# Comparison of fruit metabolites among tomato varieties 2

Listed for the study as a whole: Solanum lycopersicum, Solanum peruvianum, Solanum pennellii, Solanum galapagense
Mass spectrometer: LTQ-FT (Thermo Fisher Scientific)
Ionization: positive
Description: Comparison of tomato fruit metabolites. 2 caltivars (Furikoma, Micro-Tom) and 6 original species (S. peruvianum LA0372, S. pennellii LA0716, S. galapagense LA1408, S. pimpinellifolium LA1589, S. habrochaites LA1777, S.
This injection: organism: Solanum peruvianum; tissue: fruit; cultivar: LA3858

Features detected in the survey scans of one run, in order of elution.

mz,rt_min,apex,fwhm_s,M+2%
378.045,31.37,5.8e3,15,-
309.997,31.41,1.4e4,10,-
142.097,31.44,4.1e4,16,-
1495.767,31.47,1.0e4,20,-
266.232,31.50,3.3e4,41,-
239.212,31.50,1.4e4,24,-
612.207,31.50,7.7e3,18,-
1118.685,31.50,7.4e3,37,-
381.035,31.53,2.3e4,131,-
610.211,31.56,8.9e3,77,-
391.284,31.56,8.5e3,15,-
236.114,31.56,6.1e3,8,-
142.097,31.59,4.1e4,20,-
541.614,31.63,7.8e3,19,-
143.118,31.73,1.2e4,51,-
553.260,31.80,4.7e3,9,-
224.186,31.84,1.2e4,63,-
811.376,31.84,5.8e3,17,-
377.045,31.88,5.0e3,27,-
142.097,31.91,4.0e4,15,-
249.206,31.91,3.1e4,17,-
266.232,31.91,3.0e4,34,-
546.278,31.91,8.3e3,38,-
313.237,31.98,9.9e3,11,-
239.212,32.02,1.3e4,82,-
759.557,32.02,7.5e3,19,-
308.000,32.09,1.8e4,73,-
249.206,32.12,2.7e4,21,-
812.410,32.16,5.6e3,25,-
709.479,32.20,7.0e3,57,-
811.376,32.23,4.2e3,21,-
143.118,32.27,1.2e4,50,-
758.539,32.27,6.6e3,27,-
309.998,32.30,1.7e4,87,-
236.184,32.34,5.9e4,15,-
381.035,32.34,2.3e4,48,-
551.853,32.34,7.3e3,10,-
541.614,32.37,8.5e3,32,-
271.188,32.37,8.0e3,31,-
546.278,32.40,8.3e3,21,-
812.418,32.44,1.1e4,85,-
1118.685,32.44,7.9e3,119,-
142.097,32.47,4.2e4,33,-
266.232,32.47,3.1e4,19,-
1118.720,32.51,3.7e4,482,-
198.185,32.51,1.2e4,25,-
1125.681,32.51,9.5e3,29,-
376.041,32.54,2.8e4,122,-
249.206,32.54,2.8e4,15,-
1101.660,32.54,9.1e3,30,-
540.954,32.54,4.4e3,13,-
540.604,32.58,1.3e4,14,-
756.554,32.61,6.0e3,17,-
759.557,32.65,9.3e3,30,-
249.206,32.68,3.1e4,14,-
207.159,32.75,9.5e3,104,-
379.043,32.75,5.7e3,19,-
266.233,32.78,3.3e4,16,-
378.045,32.78,7.2e3,23,-
228.196,32.82,3.3e4,10,-
1119.687,32.82,4.9e3,34,-
784.585,32.85,6.7e3,21,-
810.446,32.85,4.3e3,22,-
224.186,32.88,1.2e4,44,-
469.353,32.91,4.2e4,235,-
142.097,32.91,3.8e4,15,-
378.039,32.91,3.3e4,656,-
541.281,32.91,3.0e4,102,-
609.290,32.91,2.9e4,118,-
382.029,32.91,1.4e4,129,-
541.615,32.91,1.0e4,26,-
810.934,32.91,9.6e3,64,-
332.316,32.98,3.4e4,6,-
759.589,32.98,5.5e3,28,-
607.253,32.98,4.6e3,21,-
308.000,33.04,1.8e4,89,-
540.603,33.04,1.4e4,11,-
142.097,33.07,3.9e4,19,-
381.035,33.07,2.0e4,25,-
545.944,33.07,1.1e4,73,-
235.167,33.07,4.3e3,15,-
309.997,33.14,1.6e4,17,-
266.232,33.17,2.7e4,6,-
607.265,33.17,1.7e4,417,-
207.159,33.17,7.9e3,29,-
381.035,33.20,2.2e4,14,-
609.242,33.20,5.7e3,27,-
236.184,33.24,6.6e4,25,-
1102.666,33.24,1.0e4,18,-
625.276,33.27,7.8e3,27,-
610.211,33.31,9.0e3,23,-
294.263,33.31,7.0e3,8,-
810.878,33.34,1.2e4,28,-
324.207,33.34,6.9e3,15,-
239.212,33.38,1.2e4,25,-
143.118,33.38,1.0e4,33,-
249.206,33.41,3.7e4,32,-
266.232,33.44,4.5e4,27,-
381.035,33.44,2.0e4,15,-
198.185,33.44,1.4e4,97,-
469.347,33.44,7.7e3,23,-
759.589,33.48,6.3e3,17,-
380.041,33.48,6.0e3,46,-
376.042,33.51,3.0e4,27,-
249.206,33.55,4.7e4,8,-
758.539,33.55,1.3e4,19,-
810.376,33.62,1.5e4,241,-
541.281,33.65,2.9e4,29,-
1101.661,33.65,1.0e4,51,-
1120.729,33.65,9.8e3,33,-
142.097,33.68,4.1e4,20,-
239.212,33.72,9.8e3,16,-
308.001,33.75,1.8e4,71,-
309.998,33.75,1.6e4,37,-
541.613,33.75,1.3e4,25,-
250.209,33.75,1.0e4,24,-
540.604,33.82,1.6e4,23,-
784.585,33.82,9.7e3,44,-
608.268,33.82,6.0e3,14,-
236.184,33.85,6.4e4,32,-
541.281,33.85,3.2e4,52,-
142.098,33.85,2.9e4,8,-
810.881,33.85,1.3e4,29,-
470.357,33.85,1.1e4,69,-
810.935,33.85,9.5e3,36,-
541.616,33.89,9.9e3,30,-
540.621,33.89,6.0e3,20,-
545.944,33.92,1.1e4,18,-
469.348,33.92,9.4e3,19,-
294.264,33.95,3.2e4,13,-
811.436,33.95,6.4e3,24,-
271.188,33.99,3.6e4,11,-
280.248,33.99,2.1e4,9,-
378.019,33.99,3.5e3,18,-
267.236,34.01,4.3e4,9,-
756.554,34.01,1.4e4,30,-
759.556,34.04,1.5e4,34,-
294.264,34.07,6.0e4,21,-
404.207,34.07,5.5e4,14,-
762.210,34.07,4.8e4,14,83
239.212,34.07,1.7e4,36,-
336.274,34.07,1.6e4,17,-
766.205,34.07,1.3e4,9,-
540.938,34.07,1.0e4,39,-
609.310,34.07,5.7e3,22,-
790.379,34.10,3.5e4,7,-
995.454,34.10,3.3e4,10,-
287.162,34.10,2.0e4,12,-
811.309,34.10,1.5e4,9,-
810.381,34.10,1.4e4,14,-
350.290,34.10,9.4e3,7,-
540.955,34.10,9.1e3,17,-
294.260,34.10,4.7e3,10,-
377.043,34.16,5.3e4,12,-
280.248,34.16,3.5e4,19,-
758.553,34.19,2.5e4,111,-
380.036,34.19,8.9e3,31,-
266.236,34.19,7.0e3,7,-
709.479,34.28,1.1e4,36,-
1102.665,34.28,7.8e3,17,-
381.035,34.30,2.2e4,15,-
254.088,34.30,1.8e4,8,-
143.118,34.30,1.3e4,15,-
435.250,34.41,9.7e3,17,-
861.358,34.47,6.7e4,12,-
1495.767,34.47,2.0e4,18,-
810.376,34.47,1.7e4,29,-
236.184,34.50,6.3e4,29,-
294.112,34.50,4.3e4,12,-
280.248,34.50,1.5e4,20,-
758.585,34.50,1.2e4,71,-
1125.682,34.55,1.5e4,68,-
381.035,34.61,2.6e4,17,-
541.615,34.61,1.4e4,38,-
239.212,34.61,1.2e4,27,-
142.098,34.67,4.8e3,20,-
810.432,34.69,1.4e4,39,-
476.270,34.69,9.9e3,10,-
1118.687,34.72,7.7e3,14,-
759.540,34.72,6.2e3,14,-
810.444,34.72,3.7e3,12,-
236.184,34.75,5.6e4,12,-
541.281,34.75,3.4e4,31,-
249.206,34.81,5.6e4,31,-
545.944,34.81,1.3e4,35,-
198.185,34.81,1.1e4,18,-
345.282,34.81,6.7e3,18,-
253.086,34.84,5.4e4,7,-
759.557,34.84,1.4e4,11,-
757.558,34.84,8.0e3,18,-
759.589,34.84,7.7e3,25,-
377.043,34.87,6.5e4,13,-
426.262,34.87,2.0e4,9,-
540.604,34.87,1.2e4,11,-
609.241,34.87,5.3e3,23,-
143.118,34.91,1.2e4,54,-
381.035,35.00,2.6e4,22,-
239.212,35.00,9.3e3,32,-
1495.769,35.00,8.2e3,27,-
236.184,35.03,6.7e4,28,-
